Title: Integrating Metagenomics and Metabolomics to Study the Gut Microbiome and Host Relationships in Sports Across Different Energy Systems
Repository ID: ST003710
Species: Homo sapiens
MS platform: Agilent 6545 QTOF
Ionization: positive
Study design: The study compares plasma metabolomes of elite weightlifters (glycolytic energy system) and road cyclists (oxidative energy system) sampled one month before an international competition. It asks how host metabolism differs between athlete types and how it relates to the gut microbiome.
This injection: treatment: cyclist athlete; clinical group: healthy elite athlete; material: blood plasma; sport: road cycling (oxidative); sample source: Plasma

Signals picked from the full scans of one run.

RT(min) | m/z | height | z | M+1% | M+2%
11.65 | 1029.118 | 1.3e3 | - | - | -
11.67 | 1010.646 | 6.1e3 | 2 | 88 | -
11.67 | 754.990 | 6.1e3 | 2 | 89 | -
11.67 | 552.260 | 4.2e3 | 1 | 43 | 47
11.67 | 312.029 | 2.9e3 | - | - | -
11.67 | 897.689 | 2.7e3 | - | - | -
11.67 | 240.100 | 2.6e3 | - | - | -
11.67 | 567.262 | 2.3e3 | - | - | -
11.67 | 267.647 | 1.8e3 | - | - | -
11.67 | 237.993 | 1.5e3 | - | - | -
11.67 | 1023.135 | 1.4e3 | - | - | -
11.68 | 515.313 | 8.9e3 | 2 | 65 | -
11.68 | 507.325 | 7.2e3 | 2 | 56 | -
11.68 | 762.980 | 6.8e3 | 2 | 99 | -
11.68 | 166.063 | 5.8e3 | - | - | -
11.68 | 450.358 | 2.4e3 | - | - | -
11.68 | 1017.128 | 2.2e3 | - | - | -
11.68 | 796.973 | 2.2e3 | 2 | 65 | -
11.68 | 548.306 | 2.0e3 | - | - | -
11.68 | 522.837 | 2.0e3 | - | - | -
11.68 | 772.023 | 1.8e3 | - | - | -
11.68 | 757.491 | 1.7e3 | - | - | -
11.68 | 256.023 | 1.6e3 | - | - | -
11.68 | 316.026 | 1.3e3 | - | - | -
11.70 | 599.440 | 8.4e3 | 1 | 42 | -
11.70 | 1019.693 | 4.5e3 | - | - | -
11.70 | 1091.599 | 4.4e3 | 1 | 72 | 52
11.70 | 1043.139 | 3.9e3 | 2 | 200 | -
11.70 | 508.823 | 3.7e3 | - | - | -
11.70 | 1045.140 | 3.5e3 | - | - | -
11.70 | 314.030 | 3.2e3 | - | - | -
11.70 | 1091.703 | 2.6e3 | - | - | -
11.70 | 140.543 | 2.1e3 | - | - | -
11.70 | 780.995 | 1.8e3 | 1 | 71 | -
11.70 | 497.262 | 1.7e3 | - | - | -
11.70 | 1032.632 | 1.5e3 | - | - | -
11.70 | 795.471 | 1.5e3 | 2 | 145 | -
11.70 | 1015.146 | 1.4e3 | - | - | -
11.70 | 522.301 | 1.4e3 | - | - | -
11.70 | 768.463 | 1.4e3 | - | - | -
11.72 | 841.342 | 5.3e3 | 1 | 40 | 22
11.72 | 1063.670 | 4.9e3 | 1 | 50 | -
11.72 | 975.642 | 4.7e3 | - | - | -
11.72 | 1035.639 | 4.6e3 | 1 | 55 | -
11.72 | 1074.598 | 4.1e3 | 1 | 77 | 37
11.72 | 613.419 | 4.0e3 | 1 | 30 | -
11.72 | 756.988 | 3.9e3 | - | - | -
11.72 | 591.263 | 3.5e3 | 1 | 31 | 38
11.72 | 580.293 | 3.4e3 | - | - | -
11.72 | 1027.664 | 2.9e3 | 2 | 137 | -
11.72 | 782.956 | 2.1e3 | 1 | 74 | -
11.72 | 1042.589 | 1.8e3 | - | - | -
11.72 | 565.316 | 1.5e3 | - | - | -
11.72 | 584.312 | 1.4e3 | - | - | -
11.72 | 1066.651 | 1.4e3 | - | - | -
11.72 | 783.336 | 1.3e3 | - | - | -
11.73 | 538.309 | 8.1e3 | 1 | 34 | -
11.73 | 508.338 | 6.7e3 | - | - | -
11.73 | 459.249 | 5.7e3 | - | - | -
11.73 | 598.266 | 4.2e3 | 1 | 56 | 51
11.73 | 480.335 | 3.9e3 | - | - | -
11.73 | 341.270 | 2.9e3 | - | - | -
11.73 | 765.986 | 2.5e3 | - | - | -
11.73 | 781.951 | 2.2e3 | - | - | -
11.73 | 521.339 | 1.9e3 | - | - | -
11.73 | 566.307 | 1.8e3 | - | - | -
11.73 | 830.497 | 1.6e3 | - | - | -
11.73 | 588.231 | 1.5e3 | - | - | -
11.73 | 863.324 | 1.5e3 | - | - | -
11.73 | 586.309 | 1.5e3 | - | - | -
11.75 | 585.229 | 5.2e3 | 1 | 35 | 41
11.75 | 71.929 | 3.5e3 | - | - | -
11.75 | 104.127 | 3.3e3 | - | - | -
11.75 | 102.091 | 3.1e3 | - | - | -
11.75 | 618.248 | 2.9e3 | - | - | -
11.75 | 663.243 | 2.9e3 | 1 | 60 | -
11.75 | 606.298 | 2.8e3 | - | - | -
11.75 | 579.263 | 2.5e3 | 1 | 46 | -
11.75 | 601.245 | 2.4e3 | - | - | -
11.75 | 805.320 | 2.1e3 | - | - | -
11.76 | 634.293 | 3.5e3 | - | - | -
11.76 | 653.218 | 2.5e3 | 1 | 38 | 49
11.76 | 616.286 | 2.1e3 | - | - | -
11.76 | 643.187 | 1.9e3 | - | - | -
11.78 | 568.337 | 5.6e3 | 1 | 28 | -
11.78 | 704.515 | 2.6e3 | - | - | -
11.78 | 286.311 | 1.7e3 | - | - | -
11.78 | 748.542 | 1.6e3 | - | - | -
11.80 | 1017.688 | 8.7e3 | - | - | -
11.80 | 504.345 | 5.3e3 | 1 | 28 | -
11.80 | 1065.686 | 4.1e3 | 1 | 64 | -
11.80 | 564.321 | 4.0e3 | 1 | 39 | -
11.80 | 1041.648 | 3.6e3 | 1 | 52 | -
11.80 | 485.265 | 3.0e3 | - | - | -
11.80 | 534.354 | 2.9e3 | 1 | 33 | -
11.80 | 1039.672 | 2.6e3 | 1 | 64 | -
11.80 | 1068.666 | 2.1e3 | - | - | -
11.80 | 590.330 | 2.0e3 | - | - | -
11.80 | 1096.616 | 1.8e3 | - | - | -
11.80 | 604.270 | 1.8e3 | - | - | -
